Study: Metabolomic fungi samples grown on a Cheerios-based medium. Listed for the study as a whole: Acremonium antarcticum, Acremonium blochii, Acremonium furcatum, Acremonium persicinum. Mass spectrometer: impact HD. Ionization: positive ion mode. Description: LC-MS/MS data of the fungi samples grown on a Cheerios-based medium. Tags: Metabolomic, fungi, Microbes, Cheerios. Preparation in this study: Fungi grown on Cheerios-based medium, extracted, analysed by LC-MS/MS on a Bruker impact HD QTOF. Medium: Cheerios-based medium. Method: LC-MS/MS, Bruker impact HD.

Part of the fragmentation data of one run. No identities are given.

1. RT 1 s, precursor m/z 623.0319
strong (>30%): 623.0319 540.0052 477.9897
medium (5-30%): 558.0151 475.9942 393.9695 455.9853 331.9536 413.9774 415.9710 541.0068 351.9626
weak (<5%): 457.9846 395.9660 269.9354 289.9439 478.9899 291.9382

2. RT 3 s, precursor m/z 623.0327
strong (>30%): 623.0322 540.0057
medium (5-30%): 477.9883 558.0159 393.9707 475.9926 455.9872 413.9766 415.9703 351.9578 541.0075 331.9525
weak (<5%): 353.9557 457.9839 291.9384 559.0158 289.9408

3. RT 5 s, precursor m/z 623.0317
strong (>30%): 623.0322 540.0071 477.9885
medium (5-30%): 558.0169 393.9701 475.9967 455.9868 541.0098 413.9757 415.9730 331.9514 351.9606 457.9806 289.9411
weak (<5%): 478.9848 395.9699 353.9568

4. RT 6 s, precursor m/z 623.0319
strong (>30%): 623.0319 540.0063
medium (5-30%): 477.9889 558.0147 475.9941 455.9875 393.9675 415.9713 331.9529 413.9776 541.0109 351.9604
weak (<5%): 289.9429 269.9367 559.0181 287.9476 333.9485 457.9836

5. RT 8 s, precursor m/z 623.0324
strong (>30%): 623.0317 540.0056 477.9879 558.0146
medium (5-30%): 475.9929 393.9703 455.9864 413.9755 415.9722 331.9553 541.0147 351.9587 457.9825
weak (<5%): 395.9622 478.9823 289.9425 287.9468 352.9453

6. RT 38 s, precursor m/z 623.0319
strong (>30%): 623.0308 540.0059 477.9891
medium (5-30%): 558.0153 475.9920 393.9698 455.9885 541.0111 331.9546 413.9759 415.9738 351.9603 353.9548
weak (<5%): 457.9802 290.9283 289.9458 559.0223 333.9498

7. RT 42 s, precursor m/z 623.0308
strong (>30%): 623.0317 540.0059
medium (5-30%): 558.0162 477.9885 475.9934 393.9688 455.9864 413.9746 415.9717 541.0105 351.9591 331.9557
weak (<5%): 559.0164 289.9430 478.9926

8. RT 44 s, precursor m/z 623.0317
strong (>30%): 623.0319 540.0054 477.9887
medium (5-30%): 558.0182 393.9698 475.9922 455.9863 413.9770 415.9711 331.9522 541.0086 351.9611 289.9442
weak (<5%): 353.9555 457.9837 269.9357 287.9480 290.9298

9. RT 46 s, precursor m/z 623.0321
strong (>30%): 623.0332 540.0061
medium (5-30%): 558.0154 477.9891 475.9929 393.9713 455.9873 413.9785 351.9601 415.9710 541.0079 331.9543
weak (<5%): 457.9855 395.9648 289.9417 290.9277 353.9550

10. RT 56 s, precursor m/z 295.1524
strong (>30%): 164.0926
medium (5-30%): 123.0809 165.0921 93.0681 133.0960 181.0855
weak (<5%): 179.1053 235.0942 169.0820 293.1306 217.0895 107.0851 139.0766 295.1504 271.1141 121.0998 136.0913 186.9567

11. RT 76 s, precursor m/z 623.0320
strong (>30%): 623.0304 540.0052
medium (5-30%): 477.9877 558.0182 475.9941 393.9703 455.9878 413.9773 415.9728 331.9516 457.9834 541.0085 351.9591
weak (<5%): 287.9490 289.9421 329.9603

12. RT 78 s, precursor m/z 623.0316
strong (>30%): 623.0323 540.0055
medium (5-30%): 477.9890 558.0139 475.9945 393.9712 455.9871 413.9770 415.9706 541.0114 331.9549 351.9596 457.9805 289.9431
weak (<5%): 287.9465 333.9493 353.9602 559.0223

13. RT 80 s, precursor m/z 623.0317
strong (>30%): 623.0319 540.0054 477.9872
medium (5-30%): 558.0157 393.9705 475.9946 455.9858 413.9763 541.0102 415.9708 331.9540 351.9616 289.9420
weak (<5%): 457.9783 478.9898 287.9439

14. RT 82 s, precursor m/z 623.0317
strong (>30%): 623.0325 540.0063 558.0142
medium (5-30%): 477.9891 393.9717 475.9925 455.9880 413.9780 415.9710 541.0099 331.9512 351.9589 457.9833
weak (<5%): 289.9418 395.9653

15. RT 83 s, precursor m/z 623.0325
strong (>30%): 623.0318 540.0058
medium (5-30%): 477.9894 558.0181 393.9679 475.9933 455.9841 413.9749 541.0076 415.9717 351.9597 331.9531 289.9419
weak (<5%): 125.9892 311.9461 333.9486 457.9839 478.9803

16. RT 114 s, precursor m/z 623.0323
strong (>30%): 623.0312 540.0053 477.9891
medium (5-30%): 558.0158 475.9923 393.9695 455.9890 413.9757 415.9733 541.0111 351.9619 331.9532
weak (<5%): 290.9281 373.9628 478.9888 289.9420 287.9481 333.9468

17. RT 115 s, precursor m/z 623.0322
strong (>30%): 623.0324 540.0062 477.9914 558.0165
medium (5-30%): 393.9706 475.9940 455.9890 415.9737 541.0095 413.9760 331.9532 457.9806 289.9443
weak (<5%): 269.9362 478.9909 351.9604 291.9374 290.9286

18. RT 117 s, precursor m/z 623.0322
strong (>30%): 623.0314 540.0057
medium (5-30%): 477.9893 558.0156 393.9694 475.9966 455.9879 415.9705 413.9763 331.9558 541.0146 289.9442 351.9593
weak (<5%): 478.9871

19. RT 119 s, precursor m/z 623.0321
strong (>30%): 623.0316 540.0060 477.9882 558.0151
medium (5-30%): 475.9935 393.9697 455.9876 415.9717 413.9778 331.9528 541.0062 351.9605 289.9433
weak (<5%): 457.9823 353.9555 478.9836 269.9364 559.0272

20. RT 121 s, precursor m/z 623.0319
strong (>30%): 623.0325 540.0057
medium (5-30%): 477.9893 558.0154 393.9700 475.9920 455.9882 541.0084 415.9747 413.9780 351.9593 331.9554 289.9431
weak (<5%): 353.9570 269.9351 290.9285 391.9735 478.9889

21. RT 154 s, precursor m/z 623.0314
strong (>30%): 623.0320 540.0048 477.9894 558.0164
medium (5-30%): 475.9932 455.9856 393.9679 413.9786 415.9726 541.0087 331.9519 289.9441
weak (<5%): 351.9564 478.9887 395.9649 457.9840

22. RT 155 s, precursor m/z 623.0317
strong (>30%): 623.0327 540.0052
medium (5-30%): 477.9909 558.0164 475.9917 455.9874 393.9709 415.9731 413.9745 541.0084 331.9549 351.9588
weak (<5%): 289.9425 457.9824

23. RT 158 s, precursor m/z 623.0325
strong (>30%): 623.0329 540.0058
medium (5-30%): 558.0157 477.9893 393.9710 475.9950 455.9857 415.9721 413.9749 331.9535 541.0042 457.9810 289.9399
weak (<5%): 351.9637 353.9588 373.9652

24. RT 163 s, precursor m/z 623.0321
strong (>30%): 623.0314 540.0058 477.9888
medium (5-30%): 558.0156 393.9704 475.9932 455.9901 415.9712 541.0082 413.9769 331.9524 457.9842 125.9905 351.9626
weak (<5%): 289.9416 395.9693 353.9553

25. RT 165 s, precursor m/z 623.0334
strong (>30%): 623.0318 540.0068
medium (5-30%): 477.9878 558.0163 393.9696 475.9938 455.9860 541.0092 415.9741 413.9762 331.9547 295.1164 351.9622 285.0842
weak (<5%): 457.9818 373.9626 478.9859 559.0230

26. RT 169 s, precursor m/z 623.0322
strong (>30%): 623.0316 540.0067 477.9880
medium (5-30%): 558.0151 455.9879 393.9702 475.9923 415.9740 331.9546 541.0047 413.9750 351.9607 333.9471
weak (<5%): 373.9642 289.9440 353.9547 457.9813

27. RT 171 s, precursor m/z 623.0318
strong (>30%): 623.0326 540.0050 477.9891
medium (5-30%): 558.0148 475.9950 393.9705 455.9873 331.9534 415.9726 413.9757 351.9619 541.0080 319.1523
weak (<5%): 457.9835 290.9259 349.9617

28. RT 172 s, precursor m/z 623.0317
strong (>30%): 623.0308 540.0065
medium (5-30%): 477.9893 558.0163 475.9925 393.9700 455.9896 415.9707 541.0081 413.9764 331.9542
weak (<5%): 289.9441 457.9851 351.9561 478.9818

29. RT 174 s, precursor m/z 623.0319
strong (>30%): 623.0330 540.0056 477.9878
medium (5-30%): 558.0172 393.9702 475.9938 541.0075 413.9762 455.9849 415.9709 331.9519 351.9575 457.9844
weak (<5%): 353.9579 559.0201 289.9407 269.9377

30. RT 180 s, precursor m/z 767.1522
strong (>30%): 285.0845 332.0810
medium (5-30%): 333.0834 286.0867 303.0947 395.0712 334.0820
weak (<5%): 331.0722 397.1837

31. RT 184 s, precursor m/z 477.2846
strong (>30%): 232.0966 214.0858 299.1640
medium (5-30%): 248.0918 233.1021 301.1779 317.1729 311.1956 187.0746 459.2763 401.2330 300.1626 293.1887 147.0812 281.1512 215.0887 113.0604 423.2553

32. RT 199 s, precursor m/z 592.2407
strong (>30%): 492.1525 144.0436 561.2237 493.1556
medium (5-30%): 295.1504 295.1152 447.1304 230.0674 297.1327 562.2238 229.0592 145.0464 494.1571 277.0624 297.1677 448.1421 544.2194 546.2009

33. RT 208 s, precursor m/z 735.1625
strong (>30%): 379.0762
medium (5-30%): 380.0789 285.0845 381.0733 243.0763 309.0905
weak (<5%): 332.0798 215.0814 261.0859

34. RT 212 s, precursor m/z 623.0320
strong (>30%): 623.0318 540.0063
medium (5-30%): 477.9894 558.0168 475.9932 393.9707 455.9854 413.9776 415.9708 541.0081 331.9503 289.9423
weak (<5%): 351.9586 329.9599 269.9374

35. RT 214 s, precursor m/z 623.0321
strong (>30%): 623.0328 540.0055
medium (5-30%): 477.9875 558.0176 393.9708 475.9923 455.9872 413.9769 541.0060 415.9712 331.9564 351.9585 520.1487 457.9825
weak (<5%): 478.9776 269.9370 559.0184 289.9440

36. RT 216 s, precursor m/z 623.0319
strong (>30%): 623.0308 540.0068 477.9882
medium (5-30%): 558.0176 475.9933 393.9699 415.9735 413.9756 455.9868 541.0086 331.9563 351.9614 289.9425 520.1428 457.9850
weak (<5%): 353.9544 395.9654 125.9905

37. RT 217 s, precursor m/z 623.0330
strong (>30%): 623.0322 540.0056
medium (5-30%): 477.9904 558.0155 455.9878 475.9927 393.9679 541.0076 415.9691 413.9782 331.9574 255.1350 289.9406
weak (<5%): 290.9276 351.9601 203.0713 299.1642 256.1379

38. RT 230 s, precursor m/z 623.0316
strong (>30%): 623.0309 540.0067
medium (5-30%): 477.9888 558.0155 455.9874 393.9718 475.9945 415.9757 413.9765 541.0095 351.9595
weak (<5%): 181.0838 457.9858 331.9522 333.9474 373.9642 245.9354 311.9478

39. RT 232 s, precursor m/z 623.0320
strong (>30%): 623.0325 540.0053 477.9909
medium (5-30%): 558.0150 393.9691 475.9939 455.9869 415.9746 541.0071 413.9781 331.9538 179.1779 197.1895 419.2037 351.9646
weak (<5%): 289.9448 559.0206 285.1851

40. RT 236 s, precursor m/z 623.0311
strong (>30%): 623.0316 540.0051
medium (5-30%): 477.9897 558.0153 475.9925 455.9845 393.9701 413.9765 415.9703 541.0052
weak (<5%): 331.9543 457.9832 291.9367 353.9547 329.9575 289.9420 351.9581 373.9623

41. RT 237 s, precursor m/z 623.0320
strong (>30%): 623.0309 540.0065
medium (5-30%): 477.9879 558.0145 393.9707 455.9847 413.9745 475.9941 541.0077 415.9710 331.9525 289.9407 351.9601
weak (<5%): 478.9939 559.0280 193.0831 204.9750 373.9638

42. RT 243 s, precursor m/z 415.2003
strong (>30%): 415.2024 387.1709
medium (5-30%): 388.1748 123.0806 413.2822
weak (<5%): 101.0584 123.0412 97.0630 137.0932 121.1015 209.0767 389.1763 107.0863 137.0598 191.0689 177.0915 95.0855 139.0729

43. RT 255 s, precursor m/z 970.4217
strong (>30%): 584.2488 585.2504
medium (5-30%): 105.0696 586.2540
weak (<5%): 121.0653 267.1230 123.0389 539.2828 587.2606 477.2397 197.0779 387.1779 325.1606 968.5262 569.2747 513.2585 419.1998 223.0963

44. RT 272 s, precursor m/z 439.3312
strong (>30%): 437.1945
medium (5-30%): 439.3329 437.3151
weak (<5%): 173.1048 175.1131 121.0648 123.0803 193.0829 119.0843 123.0419 111.0796 341.2257 159.1135 371.2091 95.0866 133.0641 139.0729 223.0954

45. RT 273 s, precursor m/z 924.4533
strong (>30%): 510.2492
medium (5-30%): 511.2524 119.0847 512.2551 415.2097
weak (<5%): 294.2820 135.0798 281.1369 137.0543 202.0501 437.1955 181.0837

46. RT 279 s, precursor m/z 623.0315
strong (>30%): 623.0305 540.0069
medium (5-30%): 477.9887 558.0160 475.9921 393.9700 415.9721 455.9888 413.9759 541.0077 331.9513 351.9580 123.0418
weak (<5%): 123.0804 373.9591 411.9801 335.2202 311.9484

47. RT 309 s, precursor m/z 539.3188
strong (>30%): 537.3415
medium (5-30%): 170.1556 123.0414 295.1492
weak (<5%): 181.0817 137.0571 123.0803 255.1175 249.1095 169.0849 221.1193 237.1109 95.0861 267.1206 295.1162 209.0807 323.1476 223.0957

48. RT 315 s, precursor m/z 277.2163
strong (>30%): 277.2180 81.0332 93.0693 79.0540 95.0504 105.0690 91.0542 81.0692 107.0850 147.1149 133.1005
medium (5-30%): 95.0848 151.1122 161.1308 105.0457 165.1255 121.0989 119.0844

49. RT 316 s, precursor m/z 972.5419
strong (>30%): 334.1762 445.2446 346.1766 360.1926 542.2980 624.3725
medium (5-30%): 516.2827 841.4821 335.1800 446.2492 397.2441 543.3018 625.3751 457.2451 199.1076 539.3201 912.5186 259.1445

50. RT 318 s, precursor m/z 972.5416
strong (>30%): 445.2467 334.1764 313.2753 346.1758 360.1912 624.3732 516.2784 446.2533
medium (5-30%): 542.3054 397.2427 841.4777 347.1790 261.1247 756.4284 449.2725 199.1054 457.2447 231.1548

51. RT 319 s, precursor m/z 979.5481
strong (>30%): 334.1760 445.2452 346.1760 360.1920 638.3879 542.2978
medium (5-30%): 516.2816 446.2477 397.2454 335.1779 841.4811 539.3181 199.1076 639.3911 457.2450 543.3024 318.1812 259.1443

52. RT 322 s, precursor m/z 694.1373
strong (>30%): 694.1342 319.1444
medium (5-30%): 123.0414 209.0791 279.2349 391.0469 397.1869 451.0703 123.0810 237.1079 255.1201 395.1656 267.1171 385.1831 201.1019 279.1178 251.1290 293.1370

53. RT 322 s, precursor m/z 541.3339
strong (>30%): 170.1534
medium (5-30%): 171.1577 354.3370 340.3221 123.0417 181.0826
weak (<5%): 113.0955 522.5009 523.4843 209.0767 541.3308 295.1515 283.2618 223.0932 123.1162 123.0783 237.1087 355.3427

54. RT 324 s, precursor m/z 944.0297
strong (>30%): 277.1551 445.2444 346.1760
medium (5-30%): 624.3718 542.2978 360.1912 278.1581 199.1081 446.2488 841.4890 397.2453 318.1809 347.1769 541.3386 539.3239 543.2990 625.3759 587.3196

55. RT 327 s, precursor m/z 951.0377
strong (>30%): 277.1546 445.2447 346.1771 638.3864
medium (5-30%): 360.1921 446.2487 278.1584 397.2453 199.1068 542.3002 459.2546 639.3890 539.3164 318.1841 912.5208 841.4807 756.4302 347.1798

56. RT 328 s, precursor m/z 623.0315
strong (>30%): 623.0322 540.0071
medium (5-30%): 477.9887 558.0175 324.2891 475.9932 393.9722 455.9855 415.9751 541.0090 413.9800 297.1307 351.9598 331.9517 325.2937 137.0574 123.0409 559.0233

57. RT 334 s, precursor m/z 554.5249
strong (>30%): 554.5260 156.1379
medium (5-30%): 340.3206 283.2610 157.1414 382.3702 184.1677
weak (<5%): 170.1530 537.4930 123.0801 341.3226 123.1159 181.0835 123.0401 137.0578 536.5097 383.3729 113.0599

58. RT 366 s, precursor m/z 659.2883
strong (>30%): 659.2858 137.0555 329.1565 197.0773 255.1180
medium (5-30%): 123.0417 195.0988 123.0798 295.1483 267.1222 657.3459 341.1579 253.1031 223.0937 179.1088 281.1373 269.1347 237.1084

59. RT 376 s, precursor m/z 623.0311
strong (>30%): 621.3613
medium (5-30%): 623.0319 540.0065 620.3534
weak (<5%): 477.9916 521.3066 558.0163

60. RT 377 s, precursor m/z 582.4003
strong (>30%): 232.1333 230.1174 276.1227 322.1288 304.1181
medium (5-30%): 204.1380 294.1334 248.1282 169.0487 202.1222 258.1131 233.1360 277.1257 231.1199 323.1325 260.1276 220.1329 136.0755

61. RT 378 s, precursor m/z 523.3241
strong (>30%): 521.3092 523.3237
medium (5-30%): 465.2468
weak (<5%): 123.0801 123.0408 223.0939 466.2524 467.2589 181.0822 279.1196

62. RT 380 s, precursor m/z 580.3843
strong (>30%): 230.1172 276.1236
medium (5-30%): 274.1080 231.1210 232.1328 332.1839 302.1017 123.0408 322.1303 320.1075 376.1778 202.1226 223.0938 206.0805 277.1254 179.0370 228.1009 123.0804

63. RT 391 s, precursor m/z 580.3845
strong (>30%): 580.3853
medium (5-30%): 404.2439 478.3162 302.1759 330.1692 362.2327 348.1808 524.3229 376.2480 303.1779 202.1228 405.2481 246.1132 479.3185 228.1011
weak (<5%): 422.2538 276.1970 525.3269

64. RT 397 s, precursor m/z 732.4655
strong (>30%): 732.4666
medium (5-30%): 730.4507
weak (<5%): 676.4030 677.4068 602.3300 674.3881

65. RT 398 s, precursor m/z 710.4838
strong (>30%): 376.1389 330.1330 284.1276 302.1385 348.1439 286.1434 386.1962 404.2068
medium (5-30%): 394.1499 358.1281 312.1225 332.1486 377.1431 358.2010 331.1364 450.2124 256.1340 314.1381

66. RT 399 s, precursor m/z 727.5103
strong (>30%): 376.1394 330.1335 674.3881 676.4042 386.1971 284.1276 348.1451 302.1389 374.1242 394.1495 123.0414 387.1976 286.1425
medium (5-30%): 675.3929 506.2750 450.2130 460.2703 358.2019

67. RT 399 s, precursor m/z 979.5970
strong (>30%): 979.5955
medium (5-30%): 651.4065 976.5942 977.5983 652.4112
weak (<5%): 699.3640 649.3911 700.3624 355.1764 653.4164 197.0796 644.4214 369.1547 237.1115 139.0733 209.0743 123.0414 181.0864

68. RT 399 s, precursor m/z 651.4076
strong (>30%): 651.4081 649.3925
medium (5-30%): 595.3431
weak (<5%): 593.3273 279.1562 223.0957 596.3524 594.3396 521.2711 209.0792 205.0820 123.0411 309.1334 280.1615 539.2823 537.2684 195.0964

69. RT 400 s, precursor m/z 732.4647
strong (>30%): 732.4652 730.4509
medium (5-30%): 674.3875
weak (<5%): 676.4011 279.1569 255.1195 675.3936

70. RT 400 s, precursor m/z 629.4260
strong (>30%): 277.1434 203.0703 305.1371 221.0791
medium (5-30%): 329.1572 137.0568 379.2132 293.0661 181.0834 249.0742 161.0593 175.0772 249.1465 123.0396 323.1496 278.1444 351.2177 295.1530

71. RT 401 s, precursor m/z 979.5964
strong (>30%): 979.5964
medium (5-30%): 699.3572 977.5988 976.5995
weak (<5%): 137.0569 817.5405 255.1230 123.0407 353.2629 123.0814 700.3651 335.2564 443.2252 354.2718 501.2676 209.0764 529.2626 261.2144

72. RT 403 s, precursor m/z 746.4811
strong (>30%): 746.4811 744.4657
medium (5-30%): 690.4203
weak (<5%): 688.4036 691.4247 689.4106

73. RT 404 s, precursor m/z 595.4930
strong (>30%): 123.0411 319.2224 237.1101 593.4153 181.0850 209.0796 109.0996 183.0619 137.1311 193.0828 195.0989 295.1488 263.1254
medium (5-30%): 137.0576 223.0917 323.1432 122.0969 135.1185

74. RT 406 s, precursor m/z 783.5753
strong (>30%): 393.2978 413.2665
medium (5-30%): 394.3015 414.2701
weak (<5%): 301.1407 395.3041 415.2735
